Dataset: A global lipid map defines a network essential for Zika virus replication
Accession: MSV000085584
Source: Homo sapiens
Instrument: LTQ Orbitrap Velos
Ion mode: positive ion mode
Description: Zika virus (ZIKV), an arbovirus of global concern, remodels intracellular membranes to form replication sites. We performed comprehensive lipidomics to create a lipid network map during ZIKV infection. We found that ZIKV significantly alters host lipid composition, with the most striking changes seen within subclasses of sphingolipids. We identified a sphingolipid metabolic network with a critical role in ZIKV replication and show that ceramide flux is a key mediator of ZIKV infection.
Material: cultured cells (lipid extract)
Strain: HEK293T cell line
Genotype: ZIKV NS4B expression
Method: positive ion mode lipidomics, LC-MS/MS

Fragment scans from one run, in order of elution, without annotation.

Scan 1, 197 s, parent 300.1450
m/z          相対強度
107.0022     6
123.9854     6
193.9073     7
212.1513     6
240.1604     12
241.1107     6
243.1400     12
254.2921     13
255.2804     24
268.2284     6
273.1617     6
282.1938     100
283.0896     59
300.1448     10

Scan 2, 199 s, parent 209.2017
m/z          相対強度
69.0809      2
107.0309     2
109.1386     3
127.0123     8
147.1143     3
148.9716     60
166.9730     30
173.0997     10
190.0676     6
191.0260     100
192.1612     2

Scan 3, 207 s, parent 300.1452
m/z          相対強度
149.1680     12
159.1572     5
164.0667     13
193.9900     82
212.1967     8
216.1790     7
255.1937     8
258.0909     4
264.2706     5
268.3252     4
269.0545     8
273.2582     6
282.3152     100
283.3020     40

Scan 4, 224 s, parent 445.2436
m/z          相対強度
111.0496     6
155.0159     49
173.0271     38
211.0992     20
217.0223     100
255.1365     76
317.1616     36
327.2294     8
345.1548     76
401.2175     65
402.1082     7
427.2514     39
428.2538     7
429.0942     20

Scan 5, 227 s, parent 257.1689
m/z          相対強度
74.8995      8
116.0793     9
117.1502     7
144.1556     11
155.1945     7
157.1119     8
170.1704     89
175.1688     40
183.1291     13
198.1122     14
213.1388     26
230.2496     23
239.2189     100
240.0518     9

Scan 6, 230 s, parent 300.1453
m/z          相対強度
106.0827     7
107.1367     6
200.2411     5
218.1634     7
240.2657     16
241.0259     9
252.1994     6
254.2664     11
255.2951     4
258.2817     10
258.9451     6
268.3375     7
282.2505     100
291.6826     4

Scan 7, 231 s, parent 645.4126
m/z          相対強度
390.0541     15
482.7044     100
514.8876     84
534.1274     24
560.2918     47
561.4510     19
565.3493     38
585.3287     19
587.1713     47
588.1646     17
601.2521     19
614.1631     16
627.7709     52
628.6246     62

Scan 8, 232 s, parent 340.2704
m/z          相対強度
133.0862     100
141.8181     28
198.8951     41
204.0609     37
237.1317     27
239.1472     33
254.9465     41
259.1272     36
312.3254     32
322.2683     75
323.2430     44
324.9899     33

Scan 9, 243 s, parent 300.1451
m/z          相対強度
211.0976     4
212.0389     3
217.1431     6
226.1939     4
241.0975     4
242.0177     6
254.2067     8
258.1446     3
259.0245     4
263.0266     5
264.3267     19
272.2677     3
282.3205     100
283.1671     30

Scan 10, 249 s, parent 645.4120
m/z          相対強度
227.2066     19
321.9838     17
513.8030     30
585.1416     26
587.2737     58
601.0995     18
602.1791     17
609.4596     29
610.1973     26
627.0155     25
627.6360     32
628.4708     100
629.6569     20
645.4039     46

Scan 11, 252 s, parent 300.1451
m/z          相対強度
106.1091     7
109.0265     2
188.2318     6
218.0470     2
237.2140     3
240.1950     3
241.0710     4
242.0962     5
254.2768     9
259.0357     3
265.2612     5
276.8073     2
282.3199     100
283.2800     13

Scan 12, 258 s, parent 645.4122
m/z          相対強度
361.7084     17
372.2587     18
431.4297     24
512.9861     55
515.1954     18
585.0717     22
587.2712     64
600.7223     20
601.5555     16
607.7348     20
609.2729     24
627.5343     59
628.6203     100
634.5859     16

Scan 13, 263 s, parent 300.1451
m/z          相対強度
106.0376     7
140.0425     14
211.2695     3
217.9830     9
238.1869     3
240.1398     4
240.8128     4
255.2053     5
258.1657     8
263.8203     15
268.1989     7
273.3108     16
282.3015     100
283.3181     41

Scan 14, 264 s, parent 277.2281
m/z          相対強度
112.0950     2
114.1185     2
135.0429     5
164.0577     26
166.0672     100
172.1912     3
218.1671     5
219.1267     15
259.2250     7

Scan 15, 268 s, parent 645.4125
m/z          相対強度
399.2734     13
449.2236     29
497.2015     26
571.9792     14
585.0490     18
586.2975     16
587.2140     31
587.9518     15
608.5515     16
609.6557     19
610.5736     16
618.9709     13
627.3751     44
628.4559     100

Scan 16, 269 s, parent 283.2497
m/z          相対強度
81.0887      4
116.1250     4
133.0653     14
177.1467     12
195.2195     8
209.1373     8
223.0385     7
227.1171     9
241.1385     8
247.0773     16
251.2092     4
255.2535     5
265.1736     100
266.0939     28

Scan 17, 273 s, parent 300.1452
m/z          相対強度
126.1554     7
140.0946     11
157.0861     6
193.1683     8
215.1012     9
240.1477     7
241.0192     12
254.2736     7
259.1704     11
263.8857     19
268.2543     8
273.3183     18
282.2390     100
283.2842     36

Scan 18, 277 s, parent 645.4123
m/z          相対強度
399.1059     10
528.0291     12
529.0457     12
556.2622     15
585.1392     24
586.2297     21
587.2041     46
588.1297     13
600.3330     11
607.0001     17
618.4413     14
627.5110     56
628.4856     100
629.1612     12

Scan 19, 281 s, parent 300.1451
m/z          相対強度
106.0871     6
107.9381     3
140.1290     9
220.1885     5
237.2738     6
239.2401     4
240.2933     9
242.2059     7
253.1870     10
258.2711     5
264.2031     9
268.2802     4
282.2458     100
283.2265     18

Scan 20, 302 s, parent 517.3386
m/z          相対強度
324.3721     22
385.4013     14
397.3158     12
433.1722     11
436.2042     14
449.4554     100
453.4611     23
457.3463     37
458.3241     26
459.2801     70
473.1672     14
481.0499     20
499.4214     48
500.4276     75

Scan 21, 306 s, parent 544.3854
m/z          相対強度
200.1211     6
357.2210     4
413.2255     5
429.2473     9
457.3323     70
468.5144     6
484.4663     7
485.2363     12
486.2888     7
508.1627     8
526.4559     19
527.4573     100
532.9991     14
533.6210     13

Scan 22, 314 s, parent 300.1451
m/z          相対強度
122.0453     5
132.9673     9
214.0450     5
240.0715     15
241.0779     7
242.0721     4
255.2478     10
259.0703     7
264.2571     4
268.2416     5
271.2869     3
272.2801     7
282.1932     100
283.1555     20

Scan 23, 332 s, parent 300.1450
m/z          相対強度
158.0438     5
160.1228     5
200.1960     5
210.2543     5
213.1801     12
240.0133     7
242.0972     4
254.1059     5
258.1562     8
259.9026     6
268.3093     12
273.2301     10
282.2551     100
283.2057     18

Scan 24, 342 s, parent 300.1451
m/z          相対強度
100.1166     5
106.1332     6
209.8976     3
239.1340     4
240.1715     12
241.0928     11
242.1044     4
255.8783     6
263.8610     8
268.3068     9
272.2553     5
281.2231     4
282.2690     100
283.1162     36

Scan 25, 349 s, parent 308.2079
m/z          相対強度
102.1209     10
129.0609     47
143.0085     3
144.1785     5
171.1170     65
171.9591     3
176.0759     100
218.1533     77
219.0117     3
290.3161     10

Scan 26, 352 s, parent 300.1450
m/z          相対強度
188.1793     8
210.1790     3
212.1185     5
215.1482     4
230.2566     4
237.1720     4
239.2921     10
247.2941     4
254.2259     10
255.2061     17
260.0957     5
272.3133     11
282.2834     100
283.2788     24

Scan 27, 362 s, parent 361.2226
m/z          相対強度
111.0073     7
129.0184     100
144.0094     7
157.0150     7
185.0817     50
220.9698     12
231.0122     12
249.0253     54
251.7826     6
301.9979     7
305.0917     15
315.6590     6

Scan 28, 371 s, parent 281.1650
m/z          相対強度
148.9954     8
149.9673     10
150.9441     14
205.0455     24
206.0716     47
207.0357     100
263.2550     5

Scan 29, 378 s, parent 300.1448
m/z          相対強度
149.0161     1
172.0445     1
228.1823     1
284.8274     1
297.1298     1
300.1454     100

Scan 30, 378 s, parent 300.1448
m/z          相対強度
102.0435     22
160.0233     91
169.1549     37
202.0355     31
208.1566     100
230.9558     18
240.2693     84
241.0570     55
245.1892     31
258.0790     26
284.1589     86

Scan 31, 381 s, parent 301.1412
m/z          相対強度
106.0864     49
284.2955     100

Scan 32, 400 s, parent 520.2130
m/z          相対強度
184.0382     6
264.2445     20
415.3501     15
435.4530     6
460.8980     9
462.1412     30
463.1991     10
478.1271     7
485.5537     8
490.4957     9
501.4142     9
502.5348     100
503.3567     91
511.9467     10

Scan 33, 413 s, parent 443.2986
m/z          相対強度
271.1559     12
316.2894     23
317.1929     29
339.2019     10
355.1522     11
356.2573     30
358.0999     12
383.2681     21
385.2353     100
386.1480     17
397.3262     10
398.3554     27
425.4895     34
426.2658     18

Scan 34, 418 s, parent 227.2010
m/z          相対強度
89.0788      12
95.1012      12
99.1138      10
133.0588     18
135.1285     9
139.1377     8
156.1185     7
165.0640     52
169.1971     7
181.1903     18
185.9230     4
199.1063     7
209.2432     100
210.2277     13

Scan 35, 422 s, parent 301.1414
m/z          相対強度
245.0792     1
301.1429     100

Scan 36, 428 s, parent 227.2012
m/z          相対強度
89.0580      8
95.1223      6
121.1103     12
133.0219     22
153.1553     4
163.1370     5
165.0110     47
168.2156     5
169.1825     6
171.0869     9
185.9380     6
191.1756     14
209.1194     100
210.2638     15

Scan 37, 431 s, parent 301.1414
m/z          相対強度
245.0802     1
301.1428     100

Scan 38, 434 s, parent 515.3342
m/z          相対強度
135.0810     14
277.1631     24
295.1737     100

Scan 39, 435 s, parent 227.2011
m/z          相対強度
89.0558      4
107.1465     5
121.0989     9
133.1444     21
139.1692     12
147.1637     8
152.1908     21
165.1094     86
167.1444     8
171.1896     4
195.1635     6
199.2397     12
209.1875     100
210.0883     19

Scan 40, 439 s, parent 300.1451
m/z          相対強度
133.0645     1
300.1454     100

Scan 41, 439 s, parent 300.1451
m/z          相対強度
109.1240     4
112.0617     8
133.0124     14
146.0715     5
176.0665     4
188.0046     5
226.2226     4
240.1979     18
255.1715     8
268.2246     10
272.1168     7
282.2746     100
283.1433     18
284.0226     5

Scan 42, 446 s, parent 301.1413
m/z          相対強度
245.0787     1
301.1427     100

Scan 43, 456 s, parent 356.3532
m/z          相対強度
229.2205     19
230.1531     16
240.2981     5
268.0785     6
269.0213     5
296.8618     8
311.3154     6
314.2872     17
315.1638     8
320.0469     7
324.2256     9
329.3729     5
338.2467     100
339.1673     29

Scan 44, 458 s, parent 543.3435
m/z          相対強度
279.0284     13
283.2568     17
403.4090     24
426.8523     18
437.0268     25
451.3555     16
456.3796     17
461.1738     14
484.3767     20
485.3490     100
507.9775     17
525.3815     74
526.4361     21
534.9997     66

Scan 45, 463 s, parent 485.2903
m/z          相対強度
133.0813     100
139.0154     4
147.0509     12
151.0274     4
153.0694     4
169.0343     14
187.0730     5
243.1522     4
279.1526     4
333.2153     15
335.1948     8
351.2213     34
359.2383     4
467.3310     6

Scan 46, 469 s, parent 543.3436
m/z          相対強度
357.1920     13
405.4106     15
426.9786     13
456.4712     13
466.9536     14
483.3427     13
485.3683     100
501.3554     14
505.5831     14
525.5225     67
526.4798     26
533.6767     15
534.9235     24
535.5342     13

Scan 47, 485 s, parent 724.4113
m/z          相対強度
574.2773     9
581.4327     9
589.6991     8
604.4487     9
626.5824     30
637.4144     55
638.4488     45
639.5585     9
666.2699     18
681.0538     12
683.1784     9
706.4803     28
707.4788     100
708.3748     13

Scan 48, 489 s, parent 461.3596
m/z          相対強度
85.0514      22
141.1414     40
155.1460     41
289.0845     65
303.2558     32
307.2274     30
321.2895     26
401.2378     64
403.0365     25
425.2392     21
429.2608     17
443.4547     100
444.3458     52
453.1328     16

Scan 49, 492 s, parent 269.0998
m/z          相対強度
85.1196      33
155.1111     69
159.1302     38
167.2069     37
195.2157     33
199.2429     39
204.9764     24
213.1164     31
233.2070     43
234.2184     26
237.1397     100
242.1993     80
252.2332     91
254.2377     45

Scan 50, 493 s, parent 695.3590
m/z          相対強度
307.3372     30
308.2708     44
396.3631     10
576.8967     14
578.9647     15
597.5831     24
634.2088     16
635.3238     12
637.1058     13
637.7350     30
651.5283     8
659.1544     30
677.4209     56
678.5572     100

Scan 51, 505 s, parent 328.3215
m/z          相対強度
88.1202      5
106.1240     4
117.1440     4
251.1086     7
252.9981     5
268.3147     6
268.9894     3
283.2864     10
286.2604     9
292.2578     4
293.2664     5
310.3730     100
311.3750     31
328.3242     91

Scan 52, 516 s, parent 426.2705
m/z          相対強度
105.0576     9
106.0494     7
225.1326     16
226.1480     36
227.1135     17
301.2398     18
302.1993     82
303.2162     100
330.2637     5
331.2481     9

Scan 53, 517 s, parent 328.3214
m/z          相対強度
88.1109      7
194.1137     3
251.1313     100
252.2076     9
253.0933     4
268.2512     12
269.0415     5
283.3015     11
284.2418     4
286.2601     6
301.3146     4
309.3647     3
310.2881     98
311.2436     19

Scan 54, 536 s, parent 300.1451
m/z          相対強度
101.0109     3
106.1064     6
111.1040     3
201.0212     4
202.0314     5
226.2054     3
227.1323     8
240.2769     9
241.1934     6
242.9221     5
268.2237     4
273.1993     6
282.2590     100
283.3254     35

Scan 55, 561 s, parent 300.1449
m/z          相対強度
242.1479     10
244.1508     5
253.3193     3
255.2389     3
258.1577     9
264.1898     11
265.2669     13
268.2396     4
273.3388     9
281.3175     3
282.2558     100
283.2459     26

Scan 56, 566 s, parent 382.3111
m/z          相対強度
133.1288     3
143.1352     3
159.1884     7
173.0872     5
300.2648     100
321.3493     4
327.1780     2
341.2168     7
347.3356     2
363.4275     7
364.4430     20
365.3898     7

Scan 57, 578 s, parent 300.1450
m/z          相対強度
199.0640     8
215.1556     9
230.1713     9
240.2064     7
241.2348     9
244.2014     13
254.0775     20
255.2171     11
258.1244     13
273.2368     6
281.2014     10
282.2122     100
283.2274     53
284.0443     8

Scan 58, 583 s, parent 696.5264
m/z          相対強度
171.0452     43
227.1656     100
303.2831     3
309.2439     3
359.2863     2
638.5196     2
660.2794     4
679.4341     15

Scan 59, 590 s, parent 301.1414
m/z          相対強度
154.1370     14
161.0406     34
185.1620     16
189.1406     13
223.1679     13
225.1710     15
227.2326     17
240.2230     28
241.2266     28
244.9970     100
255.2360     27
260.2223     15
273.2459     25
283.2603     91

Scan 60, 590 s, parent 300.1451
m/z          相対強度
170.1661     7
186.1908     8
227.2733     12
241.2198     15
245.0731     8
254.2717     6
255.2679     11
270.1489     9
272.3402     8
273.2754     14
274.2361     7
280.9174     7
282.2204     100
283.2172     61
